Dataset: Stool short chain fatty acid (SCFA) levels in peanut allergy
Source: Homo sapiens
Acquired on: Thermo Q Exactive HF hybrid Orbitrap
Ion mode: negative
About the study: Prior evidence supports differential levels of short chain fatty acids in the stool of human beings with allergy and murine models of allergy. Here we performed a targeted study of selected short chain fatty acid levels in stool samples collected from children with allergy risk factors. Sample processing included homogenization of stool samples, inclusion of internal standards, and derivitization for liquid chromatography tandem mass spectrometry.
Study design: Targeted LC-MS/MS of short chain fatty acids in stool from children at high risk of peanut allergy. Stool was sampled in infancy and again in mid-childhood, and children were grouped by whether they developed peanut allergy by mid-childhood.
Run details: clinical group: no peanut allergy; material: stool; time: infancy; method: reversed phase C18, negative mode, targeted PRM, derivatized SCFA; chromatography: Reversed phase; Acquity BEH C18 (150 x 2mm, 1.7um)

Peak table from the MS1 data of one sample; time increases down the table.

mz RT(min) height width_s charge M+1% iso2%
474.955 5.74 2.2e4 6 - - -
354.958 5.74 2.0e4 3 - - -
333.967 5.75 2.1e4 6 - - -
407.991 5.75 1.9e4 6 - - -
295.053 5.75 1.8e4 3 - - -
209.935 5.75 1.8e4 7 - - -
399.958 5.75 1.6e4 7 - - -
295.983 5.75 2.9e4 5 - - -
425.099 5.75 2.4e4 4 - - -
445.053 5.75 2.4e4 4 - - -
340.004 5.75 2.1e4 6 - - -
462.880 5.75 2.1e4 6 - - -
181.081 5.75 2.0e4 4 - - -
196.343 5.75 1.9e4 7 - - -
273.093 5.76 2.6e4 5 - - -
182.897 5.76 2.5e4 4 - - -
447.053 5.76 2.4e4 3 - - -
428.109 5.76 1.8e4 5 - - -
401.926 5.76 1.8e4 3 - - -
420.908 5.76 1.7e4 11 - - -
248.887 5.76 1.6e4 52 - - -
366.989 5.76 1.3e4 3 - - -
328.951 5.77 2.6e4 6 - - -
293.954 5.77 2.1e4 7 - - -
273.984 5.77 1.5e4 4 - - -
390.126 5.77 1.7e4 5 - - -
283.914 5.77 1.7e4 70 - - -
320.920 5.77 1.4e4 3 - - -
193.342 5.77 1.1e4 3 - - -
174.996 5.78 2.7e4 3 - - -
413.890 5.78 1.3e4 13 - - -
305.918 5.79 2.3e4 5 - - -
200.166 5.79 1.9e4 3 - - -
318.922 5.79 1.8e4 3 - - -
162.893 5.79 1.7e4 6 - - -
328.895 5.79 1.6e4 18 - - -
369.906 5.79 1.4e4 61 - - -
156.987 5.79 1.0e4 10 - - -
405.877 5.79 1.5e4 6 - - -
424.819 5.79 1.2e4 17 - - -
235.862 5.80 1.4e4 2 - - -
321.904 5.80 1.2e4 56 - - -
324.859 5.80 1.0e4 14 - - -
224.516 5.80 1.0e4 2 - - -
225.916 5.80 7.2e3 26 - - -
399.921 5.80 2.1e4 66 - - -
182.921 5.80 2.1e4 2 - - -
325.902 5.80 2.1e4 68 - - -
180.812 5.80 1.1e4 9 - - -
447.910 5.80 8.6e3 2 - - -
369.922 5.80 8.5e3 5 - - -
286.913 5.80 8.3e3 14 - - -
363.870 5.80 8.2e3 40 - - -
322.905 5.81 2.1e4 7 - - -
294.986 5.81 1.8e4 65 - - -
275.982 5.81 1.5e4 7 - - -
339.885 5.81 1.3e4 6 - - -
172.982 5.81 1.1e4 11 - - -
201.932 5.81 1.1e4 2 - - -
271.925 5.81 1.1e4 2 - - -
160.892 5.81 1.0e4 7 - - -
216.967 5.81 9.5e3 3 - - -
180.912 5.81 8.9e3 3 - - -
169.050 5.81 6.4e3 3 - - -
249.919 5.81 9.9e3 28 - - -
202.961 5.81 9.8e3 10 - - -
360.975 5.81 7.9e3 3 - - -
254.942 5.81 6.9e3 27 - - -
324.909 5.81 6.8e3 4 - - -
291.866 5.81 6.6e3 24 - - -
200.166 5.82 9.0e3 1 - - -
240.925 5.82 6.7e3 8 - - -
464.167 5.82 6.7e3 2 - - -
177.539 5.82 5.0e3 2 - - -
172.429 5.82 4.8e3 2 - - -
248.892 5.82 4.7e3 2 - - -
265.890 5.82 1.8e4 65 - - -
354.958 5.82 1.4e4 12 - - -
390.875 5.82 1.2e4 7 - - -
324.883 5.82 1.1e4 17 - - -
377.858 5.82 7.2e3 14 - - -
179.035 5.82 6.8e3 3 - - -
240.903 5.82 5.6e3 1 - - -
447.177 5.83 1.3e4 2 - - -
219.931 5.83 9.2e3 24 - - -
245.161 5.83 8.9e3 22 - - -
396.883 5.83 7.6e3 29 - - -
489.830 5.83 7.6e3 31 - - -
220.026 5.83 5.3e3 2 - - -
272.945 5.83 7.4e3 3 - - -
165.019 5.83 7.2e3 27 - - -
155.046 5.83 6.1e3 22 - - -
302.900 5.84 2.4e4 136 - - -
401.172 5.84 1.9e4 3 - - -
199.899 5.84 1.2e4 3 - - -
343.894 5.84 7.3e3 11 - - -
348.860 5.84 7.3e3 5 - - -
277.095 5.84 7.1e3 2 - - -
271.902 5.84 6.7e3 10 - - -
421.843 5.84 6.2e3 29 - - -
